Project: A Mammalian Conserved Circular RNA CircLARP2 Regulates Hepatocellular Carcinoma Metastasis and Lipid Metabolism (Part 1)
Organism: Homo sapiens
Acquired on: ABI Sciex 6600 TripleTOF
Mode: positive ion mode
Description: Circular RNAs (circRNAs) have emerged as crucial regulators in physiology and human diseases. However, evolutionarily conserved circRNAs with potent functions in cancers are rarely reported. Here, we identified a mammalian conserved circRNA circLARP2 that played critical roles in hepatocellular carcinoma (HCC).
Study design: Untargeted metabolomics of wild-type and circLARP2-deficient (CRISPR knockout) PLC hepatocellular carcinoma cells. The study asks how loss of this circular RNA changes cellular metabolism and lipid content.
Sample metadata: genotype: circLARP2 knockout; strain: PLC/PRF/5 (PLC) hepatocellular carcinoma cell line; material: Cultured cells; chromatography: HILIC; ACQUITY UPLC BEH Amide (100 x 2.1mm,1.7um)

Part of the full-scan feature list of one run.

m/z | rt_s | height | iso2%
752.992 | 474 | 2.6e3 | -
320.107 | 475 | 1.3e4 | -
296.115 | 475 | 6.5e3 | -
324.059 | 475 | 5.3e3 | -
273.035 | 475 | 3.2e3 | -
360.140 | 475 | 2.6e3 | -
753.283 | 475 | 2.5e3 | -
417.162 | 475 | 2.4e3 | -
262.049 | 476 | 1.6e4 | -
696.982 | 476 | 7.8e3 | -
274.013 | 476 | 5.8e3 | -
200.068 | 476 | 4.7e3 | -
364.066 | 476 | 3.8e3 | -
462.181 | 476 | 3.0e3 | -
259.112 | 476 | 3.0e3 | -
718.965 | 476 | 3.0e3 | -
391.141 | 476 | 1.0e4 | -
220.080 | 476 | 3.4e3 | -
439.121 | 476 | 2.9e3 | -
277.136 | 476 | 2.8e3 | -
426.990 | 477 | 1.8e4 | -
444.030 | 477 | 4.5e3 | -
350.115 | 477 | 4.1e3 | -
112.049 | 477 | 2.1e3 | -
304.160 | 478 | 1.4e4 | -
235.633 | 478 | 8.8e3 | -
869.145 | 478 | 3.1e3 | -
734.343 | 478 | 2.7e3 | -
448.968 | 478 | 2.5e3 | -
830.988 | 478 | 2.5e3 | -
863.398 | 478 | 2.3e3 | -
377.125 | 478 | 4.3e3 | -
470.260 | 478 | 3.7e3 | -
192.032 | 478 | 3.7e3 | -
1151.195 | 478 | 3.5e3 | -
413.253 | 478 | 3.5e3 | -
419.186 | 478 | 2.4e3 | -
442.960 | 478 | 2.4e3 | -
869.349 | 478 | 2.2e3 | -
189.134 | 478 | 2.2e3 | -
426.089 | 479 | 1.4e4 | -
391.054 | 479 | 7.0e3 | -
863.471 | 479 | 5.1e3 | -
863.902 | 479 | 5.0e3 | -
1007.211 | 479 | 3.5e3 | -
327.071 | 479 | 2.4e3 | -
551.262 | 479 | 2.3e3 | -
302.061 | 479 | 2.2e3 | -
249.052 | 480 | 1.2e4 | -
654.058 | 480 | 9.6e3 | -
636.084 | 480 | 8.6e3 | -
863.752 | 480 | 3.5e3 | -
134.026 | 480 | 3.5e3 | -
262.129 | 480 | 2.9e3 | -
413.258 | 480 | 2.5e3 | -
277.141 | 480 | 2.4e3 | -
863.325 | 480 | 2.3e3 | -
869.060 | 480 | 2.2e3 | -
1007.047 | 480 | 2.2e3 | -
676.044 | 480 | 2.1e3 | -
127.038 | 481 | 3.7e3 | -
337.089 | 481 | 3.5e3 | -
303.047 | 481 | 3.5e3 | -
146.026 | 481 | 3.0e3 | -
225.014 | 481 | 2.8e3 | -
205.087 | 481 | 2.6e3 | -
859.729 | 482 | 7.0e3 | -
635.590 | 482 | 5.7e3 | -
261.036 | 482 | 5.2e3 | -
613.160 | 482 | 3.8e3 | -
860.733 | 482 | 3.4e3 | -
550.122 | 482 | 3.3e3 | -
336.047 | 482 | 3.2e3 | -
425.138 | 482 | 3.2e3 | -
612.124 | 482 | 2.6e3 | -
70.065 | 482 | 2.5e3 | -
598.068 | 482 | 1.3e4 | -
603.021 | 482 | 1.1e4 | -
581.037 | 482 | 8.0e3 | -
186.052 | 482 | 7.4e3 | -
307.031 | 482 | 4.5e3 | -
809.006 | 482 | 4.2e3 | -
556.133 | 482 | 4.1e3 | -
911.945 | 482 | 4.1e3 | -
442.745 | 482 | 3.9e3 | -
406.178 | 482 | 3.2e3 | -
291.153 | 482 | 2.9e3 | -
625.001 | 482 | 2.5e3 | -
307.057 | 482 | 2.4e3 | -
229.155 | 482 | 2.4e3 | -
793.675 | 482 | 2.3e3 | -
628.155 | 482 | 2.2e3 | -
196.072 | 483 | 8.0e3 | -
339.106 | 483 | 7.2e3 | -
685.177 | 483 | 6.8e3 | -
243.073 | 483 | 4.8e3 | -
250.092 | 483 | 4.5e3 | -
332.071 | 483 | 4.5e3 | -
308.089 | 483 | 4.2e3 | -
988.387 | 483 | 3.9e3 | -
587.222 | 483 | 3.6e3 | -
656.096 | 483 | 3.0e3 | -
294.155 | 483 | 2.3e3 | -
310.111 | 483 | 2.2e3 | -
304.065 | 484 | 8.9e3 | -
188.115 | 484 | 5.3e3 | -
367.134 | 484 | 5.0e3 | -
286.055 | 484 | 4.8e3 | -
425.104 | 484 | 3.9e3 | -
276.071 | 484 | 3.7e3 | -
529.982 | 484 | 3.1e3 | -
760.676 | 484 | 2.6e3 | -
284.078 | 484 | 2.5e3 | -
421.109 | 485 | 1.3e4 | -
344.054 | 485 | 6.1e3 | -
437.147 | 485 | 2.7e3 | -
298.050 | 485 | 7.0e3 | -
250.036 | 485 | 4.9e3 | -
624.075 | 485 | 4.6e3 | -
293.096 | 485 | 4.4e3 | -
370.072 | 485 | 4.1e3 | -
449.075 | 485 | 3.7e3 | -
655.103 | 485 | 3.5e3 | -
333.058 | 485 | 3.5e3 | -
220.080 | 485 | 3.4e3 | -
280.138 | 485 | 2.8e3 | -
132.078 | 485 | 2.8e3 | -
445.077 | 485 | 2.7e3 | -
262.126 | 485 | 2.7e3 | -
475.164 | 485 | 2.6e3 | -
426.004 | 485 | 2.6e3 | -
760.556 | 485 | 2.5e3 | -
298.097 | 485 | 2.3e3 | -
433.203 | 485 | 2.2e3 | -
646.166 | 486 | 7.9e3 | -
429.091 | 486 | 5.9e3 | -
241.031 | 486 | 5.5e3 | -
1035.425 | 486 | 5.1e3 | -
112.051 | 486 | 3.2e3 | -
693.018 | 486 | 2.4e3 | -
210.087 | 486 | 2.1e3 | -
179.129 | 487 | 4.4e3 | -
444.030 | 487 | 4.3e3 | -
409.112 | 487 | 2.5e3 | -
338.076 | 487 | 1.6e4 | -
428.093 | 487 | 9.6e3 | -
406.144 | 487 | 7.9e3 | -
234.130 | 487 | 6.9e3 | -
351.240 | 487 | 6.3e3 | -
176.120 | 487 | 4.1e3 | -
601.331 | 487 | 3.6e3 | -
409.107 | 487 | 2.8e3 | -
156.043 | 487 | 2.1e3 | -
502.000 | 488 | 1.1e4 | -
378.114 | 488 | 7.9e3 | -
234.127 | 488 | 5.9e3 | -
351.235 | 488 | 5.7e3 | -
306.215 | 488 | 5.0e3 | -
296.118 | 488 | 4.5e3 | -
233.637 | 488 | 4.0e3 | -
158.950 | 488 | 3.7e3 | -
407.146 | 488 | 3.6e3 | -
869.203 | 488 | 3.5e3 | -
156.040 | 488 | 2.4e3 | -
474.052 | 488 | 2.4e3 | -
241.152 | 488 | 2.1e3 | -
240.170 | 489 | 7.6e3 | -
506.960 | 489 | 6.5e3 | -
123.056 | 489 | 5.9e3 | -
622.032 | 489 | 4.6e3 | -
744.077 | 490 | 1.8e4 | -
185.128 | 490 | 1.3e4 | -
372.544 | 490 | 7.2e3 | -
400.145 | 490 | 3.9e3 | -
491.757 | 490 | 2.4e3 | -
556.134 | 491 | 1.3e4 | -
130.086 | 491 | 1.1e4 | -
264.037 | 491 | 6.9e3 | -
170.092 | 491 | 4.8e3 | -
130.049 | 491 | 3.5e3 | -
635.140 | 491 | 7.6e3 | -
818.204 | 491 | 5.5e3 | -
260.195 | 491 | 4.8e3 | -
892.278 | 491 | 3.2e3 | -
485.114 | 491 | 3.0e3 | -
234.086 | 492 | 1.3e4 | -
796.223 | 492 | 6.5e3 | -
342.014 | 492 | 3.4e3 | -
296.113 | 493 | 5.7e3 | -
483.994 | 493 | 4.5e3 | -
1073.188 | 493 | 4.2e3 | -
71.072 | 493 | 2.9e3 | -
353.122 | 493 | 1.7e4 | -
537.096 | 493 | 8.5e3 | -
483.984 | 493 | 7.0e3 | -
371.253 | 493 | 4.0e3 | -
184.938 | 493 | 2.2e3 | -
889.112 | 494 | 1.1e4 | -
184.809 | 494 | 2.9e3 | -
185.506 | 494 | 2.5e3 | -
